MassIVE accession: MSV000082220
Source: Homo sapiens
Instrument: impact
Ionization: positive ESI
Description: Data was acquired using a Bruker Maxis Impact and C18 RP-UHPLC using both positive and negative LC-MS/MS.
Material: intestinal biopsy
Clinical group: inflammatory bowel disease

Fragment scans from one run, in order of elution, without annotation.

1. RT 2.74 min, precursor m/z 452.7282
|peak_mz|I|
|:-:|:-:|
|70.0665|131|
|136.0755|999|
|137.0794|135|
|157.0623|140|
|175.0732|77|
|175.1217|177|
|183.1497|209|
|203.0641|148|
|211.1447|102|
|215.1145|110|
|232.1392|89|
|270.1669|234|
|345.2235|109|
|382.2417|76|
|383.2285|77|
|425.2417|78|
|442.2745|642|
|443.2796|133|

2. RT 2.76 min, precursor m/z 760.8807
|peak_mz|I|
|:-:|:-:|
|169.0963|404|
|213.0868|197|
|240.1331|472|
|241.0825|256|
|259.0917|312|
|311.1721|165|
|342.1286|999|
|343.1336|209|
|360.1392|426|
|408.2227|182|
|413.1639|608|
|414.1676|174|
|431.1760|255|
|444.2434|352|
|541.2957|272|
|545.7947|263|
|546.2949|226|
|612.3350|260|

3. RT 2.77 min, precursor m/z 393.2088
|peak_mz|I|
|:-:|:-:|
|129.1019|109|
|297.4853|75|
|308.4862|53|
|393.2104|999|

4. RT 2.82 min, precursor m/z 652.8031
|peak_mz|I|
|:-:|:-:|
|84.0816|99|
|129.1006|999|
|130.0854|145|
|147.1134|211|
|184.1092|86|
|213.0859|163|
|226.1186|333|
|244.1274|250|
|258.1449|163|
|276.1548|177|
|344.1280|224|
|355.1597|84|
|389.2420|79|
|415.1644|200|
|518.2807|77|
|544.2063|237|
|545.2093|94|
|652.8018|804|

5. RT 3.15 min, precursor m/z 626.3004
|peak_mz|I|
|:-:|:-:|
|541.0043|104|
|622.0264|56|
|623.0299|999|
|624.0312|281|

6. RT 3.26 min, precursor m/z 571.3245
|peak_mz|I|
|:-:|:-:|
|84.0808|47|
|86.0950|58|
|127.0844|51|
|129.0994|65|
|155.0823|49|
|169.1312|55|
|217.0827|93|
|248.1572|90|
|256.1348|52|
|330.1654|55|
|413.2008|67|
|443.7629|47|
|492.2921|212|
|492.7924|99|
|493.2912|63|
|526.2842|87|
|569.3127|999|
|571.3185|107|

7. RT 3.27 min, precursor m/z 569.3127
|peak_mz|I|
|:-:|:-:|
|70.0669|65|
|127.0876|83|
|129.1024|126|
|130.0839|78|
|136.0758|57|
|147.1135|65|
|155.0830|118|
|159.0761|92|
|197.1291|119|
|248.1588|102|
|330.1673|116|
|395.1872|75|
|413.2064|168|
|414.1922|54|
|444.2676|60|
|492.2948|210|
|492.7884|131|
|569.3122|999|

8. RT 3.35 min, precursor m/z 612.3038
|peak_mz|I|
|:-:|:-:|
|84.0796|418|
|110.0718|443|
|120.0825|457|
|129.1033|999|
|136.0799|372|
|177.1080|287|
|235.1172|514|
|237.1229|981|

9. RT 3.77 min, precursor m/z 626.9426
|peak_mz|I|
|:-:|:-:|
|86.0977|53|
|120.0814|44|
|129.1020|121|
|477.9896|49|
|541.0087|48|
|542.0042|63|
|622.0237|46|
|623.0275|184|
|624.0308|999|
|625.0326|136|

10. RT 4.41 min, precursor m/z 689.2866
|peak_mz|I|
|:-:|:-:|
|70.0662|83|
|84.0814|244|
|86.0980|159|
|110.0712|205|
|120.0817|350|
|129.1021|999|
|130.1031|95|
|136.0753|296|
|141.1011|125|
|143.1195|77|
|169.0969|80|
|199.1084|86|
|216.1339|93|
|226.1551|116|
|227.1053|90|
|231.1203|100|
|540.0059|72|
|622.0308|88|

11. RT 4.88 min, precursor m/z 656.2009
|peak_mz|I|
|:-:|:-:|
|89.0605|470|
|102.0682|270|
|124.0799|380|
|133.0856|999|
|137.0626|95|
|144.0775|387|
|146.0935|274|
|155.0997|113|
|166.0908|311|
|175.0913|88|
|177.1123|604|
|188.1035|269|
|210.1165|154|
|221.1382|140|
|232.1291|140|
|254.1442|86|
|569.3098|82|
|613.3369|102|

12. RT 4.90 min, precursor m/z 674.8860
|peak_mz|I|
|:-:|:-:|
|73.0296|117|
|80.0548|110|
|89.0604|441|
|102.0681|244|
|124.0805|303|
|133.0857|999|
|144.0774|504|
|146.0932|217|
|166.0901|306|
|168.1070|96|
|177.1118|522|
|188.1031|300|
|210.1175|211|
|221.1364|189|
|232.1288|142|
|671.8804|124|
|672.0428|117|
|672.2092|112|

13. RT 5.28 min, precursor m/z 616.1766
|peak_mz|I|
|:-:|:-:|
|133.0878|38|
|329.9559|44|
|331.9549|70|
|393.9682|120|
|413.9809|143|
|415.9702|74|
|455.9881|112|
|475.9888|105|
|477.9922|115|
|540.0001|291|
|557.1587|293|
|558.0151|175|
|558.1661|131|
|614.1812|86|
|616.1744|999|

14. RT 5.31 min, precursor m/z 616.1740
|peak_mz|I|
|:-:|:-:|
|311.9405|34|
|331.9554|38|
|351.9614|42|
|393.9680|55|
|413.9735|74|
|415.9704|62|
|455.9868|64|
|475.9926|98|
|477.9882|132|
|540.0073|320|
|557.1591|449|
|558.0156|168|
|558.1709|145|
|614.1818|133|
|616.1756|999|

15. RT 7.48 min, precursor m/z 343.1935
|peak_mz|I|
|:-:|:-:|
|110.9751|56|
|123.0128|34|
|128.9874|36|
|151.0063|31|
|169.0171|37|
|171.0083|34|
|183.0299|40|
|201.0427|38|
|211.0661|76|
|229.0753|50|
|245.0817|39|
|263.0962|35|
|281.1053|54|
|343.1937|999|

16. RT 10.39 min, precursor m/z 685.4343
|peak_mz|I|
|:-:|:-:|
|685.4340|999|

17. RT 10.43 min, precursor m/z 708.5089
|peak_mz|I|
|:-:|:-:|
|439.2020|54|
|495.2665|708|
|496.2690|230|
|551.3257|844|
|552.3292|350|
|553.3330|71|
|607.3918|999|
|608.3911|330|
|609.3943|60|
|663.4511|785|
|664.4556|427|
|665.4651|62|

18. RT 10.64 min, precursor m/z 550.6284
|peak_mz|I|
|:-:|:-:|
|298.3447|39|
|550.6263|999|
